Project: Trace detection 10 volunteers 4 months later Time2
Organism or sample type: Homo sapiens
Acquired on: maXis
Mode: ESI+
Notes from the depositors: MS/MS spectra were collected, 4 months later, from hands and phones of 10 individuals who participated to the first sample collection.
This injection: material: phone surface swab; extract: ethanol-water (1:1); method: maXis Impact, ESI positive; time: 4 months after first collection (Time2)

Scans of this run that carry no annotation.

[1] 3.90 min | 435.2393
strong (>30%): 433.2267 435.2369
medium (5-30%): 107.0868 173.0791 181.0491 235.0984 319.1664 393.8712 417.2114 417.2567

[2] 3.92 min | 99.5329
strong (>30%): 76.5128 88.0189 97.5119 99.5297
weak (<5%): 87.4913

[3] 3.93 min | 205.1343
strong (>30%): 149.0185 168.0518 170.0521 170.1092 177.0573 178.1183 186.9640 192.0708 195.0668 205.1331

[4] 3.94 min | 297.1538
strong (>30%): 237.0923 279.1385 297.1512
medium (5-30%): 99.0811 199.0776 211.0766 213.0907 238.0965 261.1297 280.1408

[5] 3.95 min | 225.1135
strong (>30%): 225.1112
medium (5-30%): 121.1021 123.0415 139.9906 153.0917 161.1328 196.0909 207.1706 213.0990 214.0851

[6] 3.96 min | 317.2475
strong (>30%): 198.1865
medium (5-30%): 104.0665 146.0860 153.0048 185.1235 199.1912 234.1188 241.1349 271.1583 300.1469

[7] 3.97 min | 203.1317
strong (>30%): 139.0757 185.1172 203.1285
medium (5-30%): 102.0240 111.0793 121.0626 142.9827 143.0042 153.0806 187.9612

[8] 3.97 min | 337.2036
strong (>30%): 167.0711 337.1986
medium (5-30%): 167.1072 184.0769 204.0457 205.1189 223.1362 277.1786 321.1852 335.1832

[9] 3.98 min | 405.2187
strong (>30%): 199.0963 213.1098 227.1292 387.2056 405.2176
medium (5-30%): 125.0613 125.1000 217.1097 388.2064 403.2141

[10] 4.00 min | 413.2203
strong (>30%): 413.2150
medium (5-30%): 93.0690 95.0493 117.0734 189.1062 317.1021 379.2511 383.6533 411.2113 411.2375

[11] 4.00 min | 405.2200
strong (>30%): 217.1446 227.1289 245.1413 249.1078 386.2367 387.2071 389.2180 403.2180 403.2553 405.2202

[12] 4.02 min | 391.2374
strong (>30%): 157.0901 203.1291 227.1301 231.1227 245.1369 355.2139 373.2190
medium (5-30%): 111.0807 149.0199 189.1068
